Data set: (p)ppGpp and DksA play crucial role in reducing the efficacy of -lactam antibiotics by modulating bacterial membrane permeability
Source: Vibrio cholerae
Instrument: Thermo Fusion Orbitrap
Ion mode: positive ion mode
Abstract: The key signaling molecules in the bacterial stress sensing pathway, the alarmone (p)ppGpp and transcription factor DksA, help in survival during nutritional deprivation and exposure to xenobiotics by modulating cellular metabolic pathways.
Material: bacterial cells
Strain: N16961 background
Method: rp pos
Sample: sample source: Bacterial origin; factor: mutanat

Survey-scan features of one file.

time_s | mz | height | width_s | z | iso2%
612 | 434.361 | 1.2e4 | 11 | - | -
612 | 261.185 | 1.0e4 | 16 | - | -
614 | 181.050 | 3.2e4 | 7 | - | -
614 | 480.213 | 1.4e4 | 7 | - | -
614 | 554.371 | 1.3e4 | 11 | 2 | -
614 | 214.217 | 1.2e4 | 11 | - | -
614 | 225.185 | 1.0e4 | 36 | - | -
616 | 449.387 | 3.2e4 | 9 | 2 | -
616 | 978.644 | 2.6e4 | 7 | - | -
616 | 529.881 | 2.3e4 | 14 | 2 | -
616 | 399.395 | 1.9e4 | 12 | - | -
616 | 527.403 | 1.2e4 | 11 | - | -
616 | 303.196 | 1.1e4 | 59 | - | -
616 | 366.373 | 8.1e3 | 9 | - | -
618 | 645.449 | 2.3e4 | 37 | 1 | -
618 | 289.216 | 1.9e4 | 23 | - | -
618 | 401.410 | 1.9e4 | 34 | - | -
618 | 411.094 | 1.9e4 | 9 | - | -
618 | 315.195 | 1.8e4 | 12 | - | -
618 | 539.262 | 1.7e4 | 11 | - | -
618 | 532.358 | 1.3e4 | 14 | - | -
620 | 256.300 | 2.5e4 | 7 | - | -
620 | 195.174 | 2.5e4 | 9 | - | -
620 | 507.867 | 2.3e4 | 12 | 2 | -
620 | 275.237 | 1.2e4 | 21 | - | -
621 | 417.139 | 2.6e4 | 11 | - | -
621 | 747.573 | 2.6e4 | 55 | 1 | -
621 | 736.513 | 2.6e4 | 20 | 1 | -
621 | 719.487 | 2.4e4 | 59 | - | -
621 | 485.855 | 2.3e4 | 12 | 2 | -
621 | 357.261 | 2.1e4 | 7 | - | -
621 | 401.167 | 2.1e4 | 9 | - | -
621 | 408.309 | 1.9e4 | 7 | - | -
621 | 313.235 | 1.8e4 | 11 | - | -
621 | 510.345 | 1.6e4 | 12 | 2 | -
621 | 488.332 | 1.4e4 | 12 | - | -
621 | 295.225 | 1.4e4 | 12 | - | -
621 | 565.567 | 1.2e4 | 64 | - | -
621 | 734.532 | 1.1e4 | 25 | - | -
621 | 667.431 | 9.3e3 | 21 | - | -
623 | 741.468 | 3.2e4 | 68 | - | -
623 | 401.287 | 3.0e4 | 9 | - | -
623 | 522.597 | 2.7e4 | 55 | 1 | -
623 | 489.340 | 2.4e4 | 7 | - | -
623 | 484.385 | 2.4e4 | 9 | - | -
623 | 445.314 | 2.3e4 | 7 | - | -
623 | 440.358 | 2.3e4 | 9 | - | -
623 | 582.509 | 1.1e4 | 36 | - | -
623 | 475.297 | 7.0e3 | 11 | - | -
625 | 523.656 | 3.0e4 | 5 | - | -
625 | 616.463 | 2.6e4 | 9 | - | -
625 | 528.411 | 2.2e4 | 9 | - | -
625 | 572.437 | 2.1e4 | 11 | - | -
625 | 621.419 | 2.1e4 | 7 | - | -
625 | 533.366 | 1.9e4 | 12 | - | -
625 | 577.393 | 1.9e4 | 9 | - | -
625 | 695.356 | 1.6e4 | 30 | - | -
625 | 660.489 | 1.6e4 | 7 | - | -
625 | 723.492 | 1.6e4 | 46 | - | -
625 | 245.051 | 1.5e4 | 137 | - | -
625 | 685.709 | 1.5e4 | 30 | - | -
625 | 295.227 | 1.2e4 | 9 | - | -
625 | 325.178 | 1.1e4 | 20 | - | -
625 | 386.733 | 1.1e4 | 16 | - | -
625 | 617.513 | 9.3e3 | 7 | - | -
625 | 273.221 | 9.2e3 | 9 | - | -
625 | 339.289 | 7.1e3 | 23 | - | -
627 | 449.360 | 3.2e4 | 16 | 1 | -
627 | 395.241 | 2.9e4 | 7 | - | -
627 | 282.279 | 2.3e4 | 11 | - | -
627 | 734.471 | 2.2e4 | 53 | - | -
627 | 669.447 | 1.9e4 | 48 | 1 | -
627 | 390.285 | 1.9e4 | 9 | - | -
627 | 715.001 | 1.8e4 | 18 | 2 | -
627 | 444.405 | 1.7e4 | 12 | - | -
627 | 414.431 | 1.5e4 | 12 | - | -
627 | 463.841 | 1.5e4 | 11 | - | -
627 | 495.441 | 1.4e4 | 36 | - | -
627 | 790.431 | 1.4e4 | 46 | - | -
629 | 378.747 | 3.2e4 | 43 | 2 | -
629 | 467.538 | 2.0e4 | 21 | - | -
629 | 717.967 | 1.8e4 | 28 | - | -
629 | 652.455 | 1.6e4 | 12 | - | -
629 | 277.217 | 1.4e4 | 34 | - | -
629 | 726.467 | 1.3e4 | 7 | - | -
629 | 587.465 | 1.3e4 | 37 | - | -
630 | 284.331 | 2.7e4 | 11 | - | -
630 | 701.493 | 2.1e4 | 37 | 2 | -
630 | 648.469 | 2.0e4 | 43 | - | -
630 | 370.758 | 1.5e4 | 37 | - | -
630 | 728.523 | 1.2e4 | 23 | - | -
630 | 716.008 | 6.4e3 | 21 | - | -
632 | 416.374 | 3.3e4 | 9 | - | -
632 | 457.436 | 2.8e4 | 11 | - | -
632 | 513.643 | 2.5e4 | 7 | - | -
632 | 517.421 | 1.8e4 | 11 | - | -
632 | 312.261 | 1.7e4 | 16 | - | -
632 | 471.415 | 1.3e4 | 7 | - | -
632 | 245.616 | 1.2e4 | 11 | - | -
632 | 337.235 | 1.2e4 | 11 | - | -
632 | 357.740 | 1.1e4 | 18 | - | -
632 | 774.459 | 7.9e3 | 20 | - | -
634 | 469.329 | 1.8e4 | 14 | - | -
634 | 649.552 | 1.5e4 | 20 | - | -
634 | 257.190 | 1.0e4 | 36 | - | -
634 | 758.479 | 9.7e3 | 11 | - | -
634 | 736.842 | 9.2e3 | 14 | - | -
634 | 731.983 | 6.2e3 | 18 | - | -
636 | 537.535 | 3.4e4 | 45 | 1 | -
636 | 447.347 | 3.4e4 | 16 | 1 | -
636 | 372.347 | 2.8e4 | 11 | - | -
636 | 287.201 | 2.7e4 | 16 | - | -
636 | 319.224 | 1.9e4 | 12 | - | -
636 | 723.998 | 1.4e4 | 32 | - | -
636 | 357.745 | 1.1e4 | 20 | - | -
637 | 685.436 | 2.5e4 | 37 | 1 | -
637 | 472.397 | 1.6e4 | 11 | 2 | -
637 | 559.517 | 1.5e4 | 36 | - | -
637 | 690.730 | 1.2e4 | 16 | - | -
639 | 553.390 | 2.6e4 | 16 | 1 | -
639 | 415.183 | 2.2e4 | 12 | - | -
639 | 330.210 | 1.5e4 | 9 | - | -
639 | 824.522 | 1.2e4 | 39 | - | -
639 | 433.155 | 9.8e3 | 9 | - | -
639 | 383.314 | 8.9e3 | 11 | - | -
639 | 728.589 | 7.4e3 | 7 | - | -
641 | 431.155 | 3.0e4 | 12 | - | -
641 | 558.463 | 2.5e4 | 9 | - | -
641 | 253.216 | 1.8e4 | 34 | - | -
641 | 401.167 | 1.2e4 | 9 | - | -
641 | 417.216 | 1.2e4 | 9 | - | -
641 | 429.162 | 1.1e4 | 7 | - | -
641 | 684.564 | 1.1e4 | 7 | - | -
641 | 678.471 | 9.8e3 | 7 | - | -
641 | 107.070 | 9.0e3 | 7 | - | -
641 | 120.020 | 7.7e3 | 9 | - | -
641 | 319.033 | 6.5e3 | 18 | - | -
643 | 307.190 | 3.1e4 | 14 | - | -
643 | 329.172 | 3.0e4 | 7 | - | -
643 | 998.649 | 2.1e4 | 14 | 1 | -
643 | 693.456 | 1.2e4 | 9 | - | -
643 | 778.522 | 9.1e3 | 11 | - | -
643 | 986.656 | 6.2e3 | 16 | - | -
645 | 688.987 | 1.7e4 | 21 | - | -
645 | 664.277 | 1.3e4 | 16 | - | -
645 | 681.471 | 1.1e4 | 14 | - | -
645 | 710.989 | 9.7e3 | 25 | - | -
645 | 131.961 | 7.9e3 | 14 | - | -
645 | 726.529 | 7.7e3 | 11 | - | -
646 | 421.223 | 3.0e4 | 7 | - | -
646 | 669.067 | 2.5e4 | 12 | - | -
646 | 275.201 | 2.5e4 | 11 | - | -
646 | 323.219 | 2.0e4 | 11 | - | -
646 | 257.136 | 7.4e3 | 37 | - | -
648 | 359.709 | 3.3e4 | 20 | - | -
648 | 659.962 | 2.4e4 | 11 | - | -
648 | 352.739 | 2.2e4 | 18 | - | -
648 | 675.475 | 1.7e4 | 14 | 2 | -
648 | 691.951 | 1.4e4 | 14 | - | -
648 | 771.513 | 1.1e4 | 20 | - | -
648 | 842.540 | 1.0e4 | 12 | - | -
648 | 702.447 | 9.2e3 | 11 | - | -
648 | 732.467 | 7.4e3 | 7 | - | -
650 | 465.249 | 3.2e4 | 9 | - | -
650 | 764.417 | 1.8e4 | 16 | - | -
650 | 343.734 | 9.6e3 | 11 | - | -
650 | 664.333 | 9.5e3 | 9 | - | -
650 | 748.442 | 9.3e3 | 12 | - | -
650 | 205.195 | 6.8e3 | 16 | - | -
652 | 200.201 | 2.5e4 | 12 | - | -
652 | 664.701 | 1.2e4 | 11 | - | -
652 | 314.277 | 7.9e3 | 9 | - | -
653 | 771.487 | 3.4e4 | 7 | - | -
653 | 460.800 | 2.7e4 | 7 | - | -
653 | 529.374 | 2.7e4 | 7 | - | -
653 | 350.267 | 2.6e4 | 7 | - | -
653 | 617.426 | 2.5e4 | 7 | - | -
653 | 438.787 | 2.4e4 | 7 | - | -
653 | 414.322 | 2.3e4 | 7 | - | -
653 | 485.348 | 2.2e4 | 7 | - | -
653 | 810.558 | 2.0e4 | 7 | - | -
653 | 521.456 | 1.9e4 | 18 | - | -
653 | 360.211 | 1.6e4 | 16 | - | -
653 | 708.456 | 1.6e4 | 21 | - | -
653 | 682.456 | 1.5e4 | 11 | 2 | -
653 | 358.701 | 1.4e4 | 11 | - | -
653 | 443.298 | 1.3e4 | 9 | - | -
653 | 397.295 | 1.1e4 | 9 | - | -
655 | 573.400 | 2.6e4 | 7 | - | -
655 | 514.651 | 1.9e4 | 11 | - | -
655 | 391.754 | 1.0e4 | 50 | - | -
655 | 351.251 | 1.0e4 | 23 | - | -
655 | 466.293 | 7.5e3 | 14 | - | -
655 | 676.480 | 7.0e3 | 21 | - | -
657 | 714.506 | 2.5e4 | 12 | - | -
657 | 342.726 | 1.8e4 | 20 | - | -
657 | 343.227 | 1.6e4 | 11 | - | -
657 | 736.842 | 1.6e4 | 20 | 3 | -
657 | 699.595 | 1.3e4 | 34 | - | -
657 | 383.316 | 8.2e3 | 18 | - | -
